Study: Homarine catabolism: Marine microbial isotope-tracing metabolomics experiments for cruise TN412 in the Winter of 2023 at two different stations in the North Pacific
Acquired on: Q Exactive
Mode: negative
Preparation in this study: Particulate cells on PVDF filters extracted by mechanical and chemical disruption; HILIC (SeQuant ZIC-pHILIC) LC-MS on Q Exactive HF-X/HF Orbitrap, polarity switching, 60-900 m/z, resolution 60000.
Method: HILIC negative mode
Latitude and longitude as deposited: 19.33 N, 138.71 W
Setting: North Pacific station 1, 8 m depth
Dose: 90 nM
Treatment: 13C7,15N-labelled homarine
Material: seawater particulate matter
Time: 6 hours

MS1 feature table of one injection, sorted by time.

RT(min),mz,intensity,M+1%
0.08,126.030,4.6e5,-
0.08,98.035,4.4e5,-
0.08,84.019,4.2e5,-
0.08,85.999,3.3e5,-
0.08,154.062,3.2e5,-
0.08,100.039,3.0e5,-
0.08,158.035,2.7e5,-
0.08,124.015,2.6e5,-
0.08,148.015,8.0e4,-
0.08,63.991,6.9e4,-
0.09,109.941,1.9e5,-
0.11,101.980,4.4e4,-
0.13,137.940,4.2e5,-
0.13,140.977,4.0e5,-
0.13,206.950,3.2e5,-
0.13,272.923,1.3e5,-
0.13,418.866,1.2e5,-
0.13,336.889,1.2e5,-
0.13,110.071,8.4e4,-
0.14,133.051,4.5e5,-
0.14,184.967,2.6e5,-
0.14,96.987,2.2e5,-
0.14,117.018,1.8e5,-
0.14,115.003,1.3e5,-
0.14,303.903,1.1e5,-
0.14,356.885,1.1e5,-
0.14,114.935,8.8e4,-
0.14,632.793,5.9e4,-
0.16,367.882,3.5e5,-
0.16,144.975,2.7e5,-
0.16,96.056,2.4e5,-
0.16,134.071,1.9e5,-
0.16,546.825,1.2e5,-
0.16,312.011,7.6e4,-
0.16,243.100,7.0e4,-
0.16,283.907,6.2e4,-
0.17,213.089,1.1e5,-
0.17,718.761,9.0e4,-
0.17,377.983,6.1e4,-
0.17,579.811,4.3e4,-
0.19,347.886,3.7e5,-
0.19,548.818,4.9e4,-
0.19,654.785,4.7e4,-
0.20,824.725,8.8e4,-
0.22,167.931,7.3e4,-
0.22,293.176,4.4e4,-
0.23,145.983,1.9e5,-
0.23,250.921,7.0e4,-
0.23,61.027,6.1e4,-
0.23,190.943,4.8e4,-
0.25,215.009,4.8e4,-
0.26,559.815,7.1e4,-
0.26,665.779,5.7e4,-
0.26,230.936,5.2e4,-
0.26,204.913,4.4e4,-
0.30,61.017,1.9e5,-
0.30,165.077,1.1e5,-
0.30,122.054,6.1e4,-
0.30,189.089,5.3e4,-
0.33,272.019,6.6e4,-
0.34,140.965,1.7e5,-
0.36,462.850,5.4e4,-
0.36,293.176,5.0e4,-
0.41,61.027,7.9e4,-
0.42,135.970,4.8e4,-
0.44,515.831,5.5e4,-
0.47,76.990,4.5e4,-
0.47,473.283,4.5e4,-
0.48,149.071,4.9e4,-
0.50,205.073,7.6e4,-
0.50,137.054,5.8e4,-
0.50,160.087,5.3e4,-
0.52,239.140,6.5e4,-
0.53,187.098,5.4e4,-
0.53,73.016,5.3e4,-
0.53,107.060,4.5e4,-
0.55,267.100,5.8e4,-
0.55,197.083,4.9e4,-
0.55,126.066,4.6e4,-
0.55,176.046,4.2e4,-
0.56,283.630,4.7e4,-
0.59,160.070,6.5e4,-
0.59,148.070,5.4e4,-
0.61,133.040,2.7e5,-
0.61,148.062,1.6e5,-
0.61,149.082,1.2e5,-
0.61,187.073,1.1e5,-
0.61,117.020,1.1e5,-
0.61,176.094,7.7e4,-
0.61,215.105,7.4e4,-
0.61,192.089,7.0e4,-
0.61,227.069,6.9e4,-
0.61,182.047,6.5e4,-
0.61,178.073,6.0e4,-
0.61,232.084,5.6e4,-
0.61,177.041,5.2e4,-
0.61,231.100,5.2e4,-
0.61,220.084,4.7e4,-
0.62,164.046,9.3e4,-
0.62,226.073,5.5e4,-
0.62,123.030,5.5e4,-
0.62,103.029,5.2e4,-
0.64,206.046,8.2e4,-
0.64,241.084,7.7e4,-
0.64,63.999,6.2e4,-
0.64,214.109,5.2e4,-
0.64,90.034,5.0e4,-
0.64,158.054,4.9e4,-
0.66,119.043,5.0e4,-
0.67,61.001,2.1e5,-
0.67,85.028,1.9e5,-
0.67,61.017,1.7e5,-
0.67,252.100,8.0e4,-
0.67,240.089,6.6e4,-
0.67,64.005,6.1e4,-
0.67,251.105,6.0e4,-
0.67,170.072,5.9e4,-
0.67,124.001,5.6e4,-
0.67,107.060,5.3e4,-
0.70,82.048,5.1e4,-
0.72,115.029,1.1e5,-
0.72,356.885,5.2e4,-
0.73,219.088,5.3e4,-
0.73,215.068,5.2e4,-
0.73,132.019,4.9e4,-
0.73,99.044,4.6e4,-
0.73,165.041,4.2e4,-
0.75,61.004,5.5e4,-
0.75,89.023,5.4e4,-
0.75,515.831,4.4e4,-
0.76,188.082,4.9e4,-
0.81,336.889,6.5e4,-
0.81,126.066,4.5e4,-
0.84,61.998,1.1e5,-
0.86,210.059,1.9e5,-
0.86,85.040,9.2e4,-
0.86,211.278,5.8e4,-
0.86,293.176,5.8e4,-
0.86,239.140,4.5e4,-
0.87,61.115,1.7e5,-
0.87,215.068,5.1e4,-
0.87,212.876,4.4e4,-
0.89,61.001,4.2e5,-
0.89,61.017,2.6e5,-
0.89,84.019,1.9e5,-
0.89,146.054,1.1e5,-
0.89,117.019,9.2e4,-
0.89,110.024,6.7e4,-
0.89,152.082,6.4e4,-
0.89,108.032,5.7e4,-
0.90,162.066,4.4e5,-
0.90,135.067,3.7e5,-
0.90,149.046,2.9e5,-
0.90,161.082,2.7e5,-
0.90,174.078,2.4e5,-
0.90,213.089,2.4e5,-
0.90,156.056,2.3e5,-
0.90,158.072,1.9e5,-
0.90,191.093,1.9e5,-
0.90,165.077,1.9e5,-
0.90,94.040,1.5e5,-
0.90,167.057,1.5e5,-
0.90,243.100,1.5e5,-
0.90,92.032,1.5e5,-
0.90,109.051,1.4e5,-
0.90,120.019,1.4e5,-
0.90,227.105,1.3e5,-
0.90,197.083,1.1e5,-
0.90,129.045,9.0e4,-
0.90,251.105,8.7e4,-
0.90,172.070,8.6e4,-
0.90,224.094,8.4e4,-
0.90,179.093,7.3e4,-
0.90,108.044,6.9e4,-
0.90,115.050,6.6e4,-
0.90,149.054,6.6e4,-
0.90,215.093,5.4e4,-
0.90,240.100,5.3e4,-
0.90,93.020,5.1e4,-
0.92,84.044,1.7e5,-
0.93,97.040,3.0e5,-
0.93,98.035,1.4e5,-
0.93,110.043,1.4e5,-
0.93,119.035,9.7e4,-
0.93,99.055,5.8e4,-
0.93,272.019,4.5e4,-
0.93,187.081,4.2e4,-
0.95,134.071,3.3e5,-
0.95,161.046,2.1e5,-
0.95,160.062,1.9e5,-
0.95,104.024,1.9e5,-
0.95,125.071,8.8e4,-
0.95,164.065,6.8e4,-
0.95,141.066,6.8e4,-
0.95,80.024,5.9e4,-
0.95,96.019,5.8e4,-
0.95,188.082,5.4e4,-
0.95,97.003,5.2e4,-
0.95,176.065,4.7e4,-
0.96,168.077,5.1e4,-
